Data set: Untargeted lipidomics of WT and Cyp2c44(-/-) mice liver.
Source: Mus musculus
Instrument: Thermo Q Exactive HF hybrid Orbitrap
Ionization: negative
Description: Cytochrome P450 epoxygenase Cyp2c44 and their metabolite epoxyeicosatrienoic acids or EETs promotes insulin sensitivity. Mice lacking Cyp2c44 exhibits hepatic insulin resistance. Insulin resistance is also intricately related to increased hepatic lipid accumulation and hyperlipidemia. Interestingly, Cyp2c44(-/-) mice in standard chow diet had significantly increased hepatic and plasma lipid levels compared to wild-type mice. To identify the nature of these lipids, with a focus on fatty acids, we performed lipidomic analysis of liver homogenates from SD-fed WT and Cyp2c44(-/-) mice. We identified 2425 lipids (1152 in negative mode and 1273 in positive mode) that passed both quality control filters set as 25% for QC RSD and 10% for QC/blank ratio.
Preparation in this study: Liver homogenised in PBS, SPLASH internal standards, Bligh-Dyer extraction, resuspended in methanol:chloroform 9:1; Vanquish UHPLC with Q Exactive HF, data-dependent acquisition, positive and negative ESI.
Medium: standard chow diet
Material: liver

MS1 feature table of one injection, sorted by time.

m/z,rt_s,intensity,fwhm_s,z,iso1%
255.309,12,8.2e4,12,-,-
302.210,17,9.2e4,21,-,-
220.179,24,7.7e4,25,-,-
287.222,25,3.7e5,19,-,-
255.308,25,8.8e4,13,-,-
376.279,25,8.7e4,21,-,-
287.223,27,2.7e5,8,-,-
210.885,36,5.6e5,19,-,-
212.882,36,4.1e5,19,-,-
298.836,36,1.6e5,12,-,-
324.836,36,1.5e5,12,-,-
343.821,36,1.2e5,13,-,-
622.707,36,9.4e4,12,-,-
326.831,38,1.2e6,12,1,9
232.764,38,4.3e5,20,-,-
234.762,38,3.0e5,15,-,-
230.767,38,2.3e5,25,-,-
404.847,38,1.8e5,14,-,-
236.759,38,1.0e5,26,-,-
275.907,39,9.5e4,15,-,-
325.834,39,7.8e4,15,-,-
476.777,40,1.2e5,15,-,-
316.802,41,2.0e5,16,1,11
214.880,41,1.8e5,28,-,-
386.842,41,1.2e5,20,-,-
472.834,43,9.8e4,31,-,-
248.887,46,8.8e4,25,-,-
239.950,53,7.6e4,31,-,-
225.898,53,2.6e5,32,-,-
215.869,56,2.2e5,28,-,-
217.866,56,1.6e5,26,-,-
227.895,56,9.0e4,29,-,-
207.837,59,1.1e5,19,-,-
205.840,59,1.0e5,20,-,-
225.013,60,1.0e5,39,-,-
443.155,68,9.7e4,33,1,20
429.139,68,8.3e4,19,-,-
231.932,74,8.3e5,25,-,-
348.860,74,8.4e4,27,-,-
232.932,74,7.9e4,25,-,-
362.876,75,1.7e5,10,-,-
394.891,78,3.8e5,10,-,-
326.904,78,2.7e5,12,-,-
462.879,78,1.9e5,10,-,-
918.807,79,8.1e5,7,1,26
928.836,79,6.0e5,7,-,-
876.823,79,5.9e5,7,-,-
685.865,79,4.4e5,5,1,29
719.858,79,4.0e5,5,1,31
651.871,79,3.8e5,5,-,-
690.880,79,3.8e5,7,-,-
748.838,79,2.8e5,4,-,-
401.926,79,2.8e5,8,-,-
753.852,79,2.8e5,5,-,-
617.877,79,2.7e5,4,-,-
552.859,79,2.7e5,7,-,-
693.852,79,2.6e5,5,1,58
944.810,79,2.6e5,7,-,-
727.846,79,2.4e5,4,-,-
676.835,79,2.4e5,5,-,-
996.824,79,2.4e5,4,-,-
787.846,79,2.3e5,4,-,-
795.833,79,2.3e5,4,-,-
816.826,79,2.2e5,5,-,-
892.798,79,2.2e5,5,-,-
622.893,79,2.2e5,7,-,-
910.774,79,2.2e5,7,-,-
758.867,79,2.1e5,5,-,-
1054.781,79,2.0e5,5,-,-
829.827,79,2.0e5,4,-,-
790.819,79,1.8e5,4,-,-
299.920,79,1.6e5,9,-,-
698.866,79,1.6e5,4,-,-
884.814,79,1.4e5,4,-,-
1012.797,79,1.1e5,4,-,-
298.888,80,1.3e6,8,-,-
502.850,80,1.2e6,7,-,-
730.818,80,1.2e6,7,1,18
740.847,80,1.2e6,7,-,-
434.862,80,1.1e6,7,-,-
366.875,80,1.1e6,8,-,-
390.881,80,1.0e6,8,-,-
772.803,80,1.0e6,7,1,21
798.806,80,1.0e6,7,-,-
808.835,80,9.1e5,7,-,-
840.790,80,7.7e5,7,-,-
228.903,80,7.1e5,8,-,-
866.794,80,7.0e5,7,-,-
528.853,80,6.7e5,8,-,-
842.788,80,6.5e5,5,-,-
596.840,80,5.5e5,7,-,-
460.866,80,5.4e5,8,-,-
230.900,80,5.1e5,8,-,-
664.827,80,5.0e5,7,-,-
628.796,80,4.9e5,7,-,-
720.790,80,4.8e5,7,-,-
788.777,80,4.7e5,7,-,-
688.835,80,4.6e5,7,-,-
584.814,80,4.5e5,7,-,-
652.802,80,4.4e5,7,-,-
558.811,80,4.3e5,7,-,-
908.778,80,4.3e5,7,-,-
490.824,80,4.0e5,5,-,-
626.798,80,3.9e5,7,-,-
934.781,80,3.9e5,7,-,-
654.799,80,3.9e5,7,-,-
986.795,80,3.8e5,5,-,-
324.891,80,3.7e5,8,-,-
620.847,80,3.7e5,7,-,-
696.784,80,3.6e5,7,-,-
680.850,80,3.6e5,5,1,60
254.906,80,3.6e5,8,-,-
694.787,80,3.6e5,7,-,-
756.823,80,3.5e5,7,-,-
560.808,80,3.5e5,7,-,-
800.804,80,3.4e5,7,-,-
790.775,80,3.4e5,7,-,-
762.774,80,3.4e5,7,-,-
286.862,80,3.3e5,7,-,-
422.837,80,3.3e5,7,-,-
722.787,80,3.3e5,7,-,-
764.771,80,3.3e5,7,-,-
492.821,80,3.2e5,5,-,-
586.811,80,3.0e5,7,-,-
424.834,80,3.0e5,7,-,-
356.847,80,3.0e5,5,-,-
450.837,80,3.0e5,5,-,-
832.759,80,2.9e5,5,-,-
824.810,80,2.9e5,7,-,-
288.859,80,2.9e5,7,-,-
380.852,80,2.9e5,7,-,-
354.850,80,2.8e5,7,-,-
976.765,80,2.8e5,4,-,-
856.764,80,2.8e5,5,-,-
746.793,80,2.7e5,7,-,-
858.763,80,2.7e5,7,-,-
749.836,80,2.5e5,4,-,-
868.791,80,2.5e5,7,-,-
610.818,80,2.5e5,7,-,-
744.822,80,2.4e5,3,-,-
1002.769,80,2.3e5,5,-,-
327.971,80,2.3e5,7,-,-
678.805,80,2.2e5,7,-,-
830.762,80,2.2e5,4,-,-
312.865,80,2.2e5,5,-,-
382.850,80,2.2e5,5,-,-
722.831,80,2.1e5,5,-,-
924.751,80,2.1e5,5,-,-
504.848,80,2.1e5,7,-,-
263.097,80,2.0e5,5,-,-
936.780,80,2.0e5,5,-,-
659.857,80,2.0e5,4,-,-
463.945,80,1.9e5,7,-,-
368.872,80,1.9e5,7,-,-
612.862,80,1.9e5,5,-,-
363.068,80,1.9e5,8,-,-
640.823,80,1.9e5,4,-,-
572.834,80,1.8e5,4,-,-
300.885,80,1.8e5,7,-,-
898.749,80,1.8e5,5,-,-
436.860,80,1.7e5,7,-,-
814.781,80,1.7e5,7,-,-
642.841,80,1.6e5,5,-,-
265.951,80,1.6e5,7,-,-
531.932,80,1.6e5,5,-,-
613.862,80,1.6e5,4,-,-
391.897,80,1.5e5,4,-,-
474.842,80,1.5e5,5,-,-
684.822,80,1.4e5,4,-,-
654.843,80,1.3e5,5,-,-
882.769,80,1.3e5,4,-,-
494.819,80,1.2e5,7,-,-
988.791,80,1.2e5,4,-,-
431.055,80,1.2e5,7,-,-
642.772,80,1.1e5,4,-,-
322.894,81,8.9e5,8,-,-
213.016,81,4.8e5,8,-,-
516.827,81,4.3e5,7,-,-
392.878,81,4.0e5,8,-,-
360.976,81,3.6e5,7,-,-
448.839,81,3.3e5,7,-,-
518.824,81,3.1e5,7,-,-
333.939,81,3.1e5,8,-,-
295.081,81,3.1e5,11,-,-
335.062,81,2.9e5,8,-,-
226.995,81,2.7e5,7,-,-
484.871,81,2.6e5,8,-,-
237.038,81,2.5e5,7,-,-
280.967,81,2.2e5,9,-,-
395.957,81,2.2e5,7,-,-
564.937,81,2.1e5,5,-,-
416.884,81,1.9e5,8,-,-
469.916,81,1.9e5,7,-,-
403.049,81,1.8e5,8,-,-
338.994,81,1.8e5,4,-,-
644.769,81,1.8e5,4,-,-
542.830,81,1.6e5,7,-,-
259.982,81,1.6e5,7,-,-
217.030,81,1.4e5,7,-,-
348.897,81,1.4e5,8,-,-
200.120,81,1.3e5,51,-,-
367.907,81,1.2e5,7,-,-
203.019,82,1.0e6,7,-,-
267.074,82,8.8e5,9,-,-
292.988,82,8.5e5,7,-,-
215.033,82,4.8e5,7,-,-
219.014,82,4.1e5,8,-,-
260.977,82,4.0e5,7,-,-
225.062,82,3.9e5,9,-,-
406.982,82,3.6e5,7,-,-
474.969,82,3.4e5,7,-,-
287.002,82,2.8e5,8,-,-
428.962,82,2.7e5,7,-,-
308.984,82,2.4e5,6,-,-
268.029,82,2.1e5,8,-,-
496.951,82,1.9e5,5,-,-
312.096,82,1.8e5,7,-,-
471.036,82,1.6e5,7,-,-
282.959,82,1.6e5,7,-,-
208.985,82,1.4e5,4,-,-
248.973,82,1.2e5,7,-,-
314.862,82,1.2e5,7,-,-
256.903,82,1.1e5,7,-,-
279.064,83,1.7e5,6,-,-
211.062,83,1.6e5,10,-,-
227.055,83,1.5e5,4,-,-
217.108,88,1.2e6,12,-,-
275.150,88,8.9e5,12,-,-
263.114,88,8.5e5,9,-,-
337.070,88,8.1e5,9,-,-
331.105,88,7.5e5,9,-,-
287.078,88,5.1e5,8,-,-
373.115,88,4.8e5,11,-,-
329.902,88,4.6e5,6,-,-
283.084,88,4.4e5,11,-,-
321.121,88,3.8e5,7,-,-
361.116,88,3.4e5,7,-,-
415.125,88,3.3e5,7,-,-
471.090,88,2.6e5,5,-,-
405.142,88,2.5e5,5,-,-
333.120,89,1.2e6,13,-,-
285.099,89,1.1e6,10,-,-
401.146,89,1.1e6,11,-,-
345.120,89,1.0e6,12,-,-
253.108,89,9.9e5,11,-,-
357.120,89,9.8e5,10,-,-
243.088,89,9.6e5,14,-,-
305.161,89,9.5e5,11,-,-
387.131,89,9.2e5,9,-,-
231.088,89,9.0e5,14,-,-
431.157,89,8.7e5,10,-,-
293.080,89,8.7e5,12,-,-
261.914,89,8.0e5,8,-,-
393.179,89,7.6e5,11,-,-
271.083,89,7.1e5,10,-,-
327.110,89,7.1e5,11,-,-
333.193,89,7.0e5,11,-,-
241.072,89,6.9e5,10,-,-
371.097,89,6.6e5,11,-,-
225.077,89,6.5e5,11,-,-
291.065,89,6.5e5,8,-,-
291.146,89,6.4e5,12,-,-
291.109,89,6.2e5,9,-,-
289.094,89,6.1e5,12,-,-
247.083,89,6.0e5,11,-,-
443.156,89,6.0e5,14,-,-
413.146,89,5.7e5,14,-,-
319.105,89,5.5e5,9,-,-
321.156,89,5.4e5,11,-,-
343.104,89,5.4e5,11,-,-
417.142,89,5.3e5,10,-,-
277.130,89,4.9e5,12,-,-
313.094,89,4.7e5,10,-,-
237.077,89,4.6e5,9,-,-
247.119,89,4.6e5,11,-,-
517.194,89,4.4e5,12,-,-
399.130,89,4.3e5,14,-,-
421.173,89,4.3e5,8,-,-
261.135,89,4.0e5,11,-,-
321.192,89,3.8e5,10,-,-
397.890,89,3.7e5,5,-,-
205.108,89,3.5e5,8,-,-
529.193,89,3.3e5,9,-,-
267.088,89,3.2e5,7,-,-
305.081,89,3.1e5,10,-,-
445.135,89,2.9e5,5,-,-
455.156,89,2.8e5,8,-,-
471.150,89,2.7e5,10,-,-
287.151,90,1.2e6,10,-,-
433.173,90,1.2e6,11,-,-
449.240,90,1.2e6,12,1,21
363.203,90,1.2e6,15,-,-
255.088,90,1.2e6,12,-,-
335.136,90,1.2e6,10,-,-
459.188,90,1.2e6,12,1,24
407.194,90,1.1e6,11,-,-
305.125,90,1.1e6,12,-,-
445.245,90,1.1e6,22,1,26
449.204,90,1.1e6,22,-,-
355.141,90,1.1e6,11,-,-
223.098,90,1.1e6,16,-,-
489.199,90,1.1e6,11,-,-
445.172,90,1.0e6,12,-,-
485.203,90,1.0e6,12,-,-
475.256,90,1.0e6,20,-,-
349.152,90,1.0e6,11,-,-
421.210,90,1.0e6,11,-,-
343.177,90,1.0e6,20,-,-
269.103,90,1.0e6,14,-,-
243.124,90,9.9e5,12,-,-
357.193,90,9.4e5,19,-,-
317.198,90,9.4e5,9,-,-
301.094,90,9.1e5,12,-,-
341.125,90,8.8e5,12,-,-
397.187,90,8.5e5,19,-,-
471.187,90,8.3e5,14,-,-
515.214,90,8.3e5,12,-,-
255.124,90,8.2e5,17,-,-
349.188,90,8.2e5,12,-,-
307.096,90,8.0e5,12,-,-
233.103,90,7.8e5,11,-,-
419.158,90,7.6e5,10,-,-
371.208,90,7.6e5,14,-,-
213.077,90,7.6e5,11,-,-
501.198,90,7.3e5,12,-,-
477.271,90,7.3e5,31,-,-
453.214,90,7.3e5,19,-,-
477.199,90,7.3e5,12,-,-
487.182,90,7.2e5,14,-,-
457.172,90,7.0e5,12,-,-
429.140,90,7.0e5,14,-,-
325.130,90,6.9e5,15,-,-
259.155,90,6.5e5,10,-,-
475.183,90,6.5e5,12,-,-
545.225,90,6.2e5,18,-,-
479.251,90,6.2e5,19,-,-
321.075,90,6.1e5,10,-,-
295.120,90,6.0e5,12,-,-
313.167,90,5.9e5,24,-,-
379.198,90,5.9e5,11,-,-
311.115,90,5.8e5,12,-,-
437.240,90,5.8e5,12,-,-
533.226,90,5.7e5,16,-,-
319.177,90,5.5e5,11,-,-
385.113,90,5.4e5,14,-,-
397.151,90,5.3e5,11,-,-
531.210,90,5.1e5,12,-,-
259.082,90,5.1e5,14,-,-
421.245,90,5.0e5,18,-,-
437.203,90,4.8e5,11,-,-
245.140,90,4.7e5,12,-,-
391.235,90,4.6e5,12,-,-
519.210,90,4.6e5,14,-,-
383.135,90,4.6e5,12,-,-
407.230,90,4.6e5,15,-,-
463.183,90,4.5e5,12,-,-
473.167,90,4.5e5,12,-,-
591.266,90,4.3e5,19,-,-
461.168,90,4.2e5,14,-,-
451.219,90,4.2e5,15,-,-
379.162,90,4.1e5,7,-,-
513.197,90,4.1e5,14,-,-
323.091,90,4.0e5,11,-,-
503.178,90,3.9e5,11,-,-
577.250,90,3.9e5,12,-,-
459.151,90,3.8e5,11,-,-
367.140,90,3.7e5,14,-,-
309.111,90,3.7e5,7,-,-
483.185,90,3.7e5,15,-,-
349.106,90,3.7e5,11,-,-
441.139,90,3.6e5,11,-,-
587.234,90,3.6e5,12,-,-
303.182,90,3.6e5,20,-,-
369.119,90,3.6e5,11,-,-
507.208,90,3.3e5,17,-,-
203.093,90,3.1e5,10,-,-
275.077,90,3.1e5,9,-,-
563.235,90,3.1e5,16,-,-
323.127,90,3.0e5,7,-,-
321.110,90,2.9e5,7,-,-
379.234,90,2.7e5,7,-,-
425.145,90,2.7e5,8,-,-
293.125,90,2.5e5,10,-,-
503.251,91,1.2e6,20,1,27
487.219,91,1.2e6,17,1,27
457.209,91,1.2e6,17,-,-
531.245,91,1.2e6,17,1,29
419.230,91,1.1e6,28,-,-
299.151,91,1.1e6,15,-,-
491.251,91,1.1e6,18,1,25
297.135,91,1.1e6,14,-,-
473.240,91,1.1e6,22,-,-
533.261,91,1.1e6,24,-,-
503.215,91,1.1e6,11,1,24
517.230,91,1.1e6,14,1,28
413.183,91,1.0e6,17,-,-
231.124,91,1.0e6,11,-,-
491.215,91,1.0e6,16,-,-
519.246,91,1.0e6,19,1,34
515.250,91,9.8e5,18,1,30
